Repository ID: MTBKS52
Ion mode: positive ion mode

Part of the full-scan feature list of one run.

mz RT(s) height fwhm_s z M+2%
901.153 249 1.1e1 4 - -
1151.309 249 1.0e1 4 - -
332.561 249 9.1e0 2 - -
605.104 249 5.1e0 3 - -
587.149 250 4.0e1 3 - -
1183.246 250 2.8e1 3 - -
444.100 250 5.1e0 4 - -
668.072 250 4.6e0 5 - -
610.267 250 2.2e1 4 - -
186.967 250 1.9e1 4 - -
185.991 250 1.4e1 2 - -
117.936 251 5.9e0 5 - -
102.017 251 5.1e0 3 - -
115.969 251 1.3e1 5 - -
159.109 252 1.8e1 3 - -
114.970 252 1.0e1 5 - -
757.227 252 1.1e1 5 - -
142.968 252 8.1e0 5 - -
139.031 252 5.1e0 3 - -
143.971 253 8.3e0 7 - -
145.963 253 6.1e0 3 - -
201.016 253 2.4e1 8 - -
124.965 253 3.0e0 6 - -
110.024 254 1.0e1 4 - -
612.168 254 6.1e0 4 - -
125.985 254 3.0e0 2 - -
139.979 254 1.1e1 3 - -
114.987 254 5.1e0 6 - -
168.074 255 7.7e0 2 - -
237.203 256 3.3e1 5 - -
112.971 256 4.1e0 4 - -
111.023 256 3.3e1 8 - -
182.986 257 2.0e1 6 - -
1211.295 257 1.8e1 2 - -
621.618 257 7.1e0 3 - -
112.018 257 1.2e1 7 - -
540.586 257 4.1e0 4 - -
317.072 258 1.2e1 4 - -
350.993 258 4.1e0 6 - -
110.023 259 1.4e1 4 - -
201.017 259 2.6e1 3 - -
100.513 260 1.0e1 17 - -
130.975 260 2.9e1 4 - -
186.970 260 2.3e1 3 - -
611.179 261 1.5e1 6 - -
112.023 261 1.5e1 6 - -
155.005 262 3.5e1 4 - -
186.965 262 2.6e1 4 - -
811.134 263 4.1e1 3 - -
406.064 263 2.8e1 2 - -
779.191 263 1.8e1 2 - -
408.077 263 1.2e1 3 - -
376.093 264 1.2e1 2 - -
110.019 264 9.1e0 2 - -
520.344 264 1.2e1 3 - -
840.146 265 2.1e1 3 - -
320.080 265 1.7e1 3 - -
627.469 265 1.8e1 4 - -
111.529 266 5.1e0 4 - -
117.938 266 4.1e0 3 - -
111.024 267 3.4e1 14 - -
112.971 267 7.1e0 3 - -
156.000 267 5.5e0 5 - -
338.086 267 3.0e0 5 - -
130.972 268 3.5e1 7 - -
100.014 268 6.1e0 4 - -
579.171 268 2.5e1 4 - -
169.989 268 1.2e1 9 - -
102.095 269 2.6e1 24 - -
201.016 269 2.0e1 9 - -
140.998 269 5.1e0 3 - -
771.224 269 2.7e1 5 - -
182.996 269 1.6e1 4 - -
483.260 270 2.8e1 4 - -
186.969 270 2.1e1 4 - -
577.162 270 1.2e1 6 - -
145.939 270 1.2e1 5 - -
789.229 270 5.1e0 5 - -
716.147 271 1.4e1 5 - -
156.010 271 3.5e0 4 - -
813.069 272 3.0e0 3 - -
115.971 272 1.1e1 11 - -
667.136 272 5.1e0 3 - -
124.963 273 3.0e0 4 - -
102.099 273 3.0e1 4 - -
149.955 273 6.1e0 7 - -
564.368 274 1.9e1 3 - -
110.023 275 1.6e1 5 - -
578.157 275 4.1e0 6 - -
112.021 276 1.7e1 7 - -
129.963 276 4.1e0 5 - -
595.178 277 4.1e1 4 - -
625.188 277 2.0e1 5 - -
186.969 277 2.7e1 4 - -
158.008 277 1.2e1 3 - -
112.968 277 1.1e1 6 - -
145.930 277 7.1e0 6 - -
554.234 278 1.0e1 5 - -
107.073 278 9.1e0 4 - -
155.989 278 6.1e0 4 - -
342.234 278 1.0e1 5 - -
155.007 279 2.9e1 2 - -
137.066 279 1.6e1 4 - -
139.997 279 9.1e0 3 - -
369.118 279 7.8e0 3 - -
486.022 279 3.3e0 4 - -
593.156 279 2.6e1 4 - -
787.233 281 3.4e1 5 - -
149.028 281 5.1e0 5 - -
608.399 282 2.1e1 4 - -
360.179 282 1.5e1 3 - -
111.988 282 1.1e1 5 - -
236.960 282 5.1e0 3 - -
591.364 282 3.0e0 2 - -
112.524 282 5.1e0 3 - -
100.012 282 4.1e0 7 - -
183.999 282 4.1e0 5 - -
112.022 283 1.3e1 3 - -
156.018 283 4.1e0 4 - -
100.513 284 1.3e1 12 - -
143.965 284 1.2e1 5 - -
155.004 284 3.3e1 5 - -
103.095 284 5.1e0 6 - -
139.992 285 1.0e1 5 - -
655.199 285 1.6e1 5 - -
114.975 286 1.2e1 7 - -
577.170 286 1.5e1 4 - -
111.986 286 1.4e1 3 - -
130.005 286 5.1e0 7 - -
128.956 287 3.8e1 3 - -
112.021 287 2.3e1 4 - -
110.026 287 1.3e1 7 - -
114.976 287 9.1e0 5 - -
117.942 287 6.8e0 5 - -
117.964 287 4.4e0 6 - -
112.963 288 8.9e0 6 - -
102.015 288 5.1e0 5 - -
102.030 288 6.1e0 7 - -
595.171 289 3.0e1 7 1 -
158.008 289 1.1e1 4 - -
395.207 290 9.1e0 3 - -
855.155 290 4.0e1 4 1 23
679.114 290 1.7e1 3 - -
827.671 290 1.0e1 3 - -
854.143 291 3.8e1 2 - -
429.082 291 1.7e1 3 - -
814.198 291 1.0e1 2 - -
678.097 291 1.9e1 4 - -
827.136 291 1.8e1 4 - -
763.194 291 1.6e1 4 - -
448.112 291 7.1e0 3 - -
333.094 292 1.7e1 2 - -
812.672 292 1.6e1 3 - -
1624.392 292 1.3e1 3 - -
798.668 292 1.2e1 2 - -
1597.346 292 1.1e1 2 - -
793.195 292 4.2e1 5 - -
177.060 292 3.6e1 6 - -
413.079 292 3.4e1 5 - -
648.094 292 2.9e1 3 - -
824.637 292 1.7e1 3 - -
769.226 292 7.1e0 4 - -
914.119 292 5.1e0 3 - -
130.014 293 6.1e0 4 - -
140.964 293 5.1e0 3 - -
130.971 294 3.2e1 15 - -
596.190 295 1.0e1 6 - -
111.526 295 8.1e0 3 - -
156.015 295 4.1e0 6 - -
128.958 295 4.2e1 6 - -
185.991 295 1.7e1 6 - -
111.992 295 1.2e1 4 - -
301.104 295 1.0e1 4 - -
596.296 295 9.9e0 3 - -
624.288 296 7.5e0 8 - -
186.965 297 3.4e1 12 - -
143.965 297 8.6e0 9 - -
117.933 297 4.1e0 2 - -
115.970 297 1.4e1 5 - -
182.987 298 2.6e1 6 - -
567.176 298 1.8e1 4 - -
182.991 299 2.0e1 5 - -
112.964 299 8.2e0 6 - -
594.278 299 1.0e1 5 - -
124.962 300 3.0e0 4 - -
111.985 300 2.0e1 5 - -
117.960 300 4.1e0 4 - -
155.008 301 3.7e1 3 - -
595.166 301 2.0e1 6 - -
193.087 301 7.1e0 5 - -
185.988 302 2.0e1 7 - -
100.509 302 7.1e0 3 - -
107.071 303 3.0e0 5 - -
169.987 303 1.3e1 4 - -
158.004 304 1.3e1 3 - -
115.973 304 1.2e1 5 - -
184.986 304 5.1e0 3 - -
114.976 305 9.6e0 8 - -
131.973 306 4.1e0 5 - -
102.095 306 2.8e1 23 - -
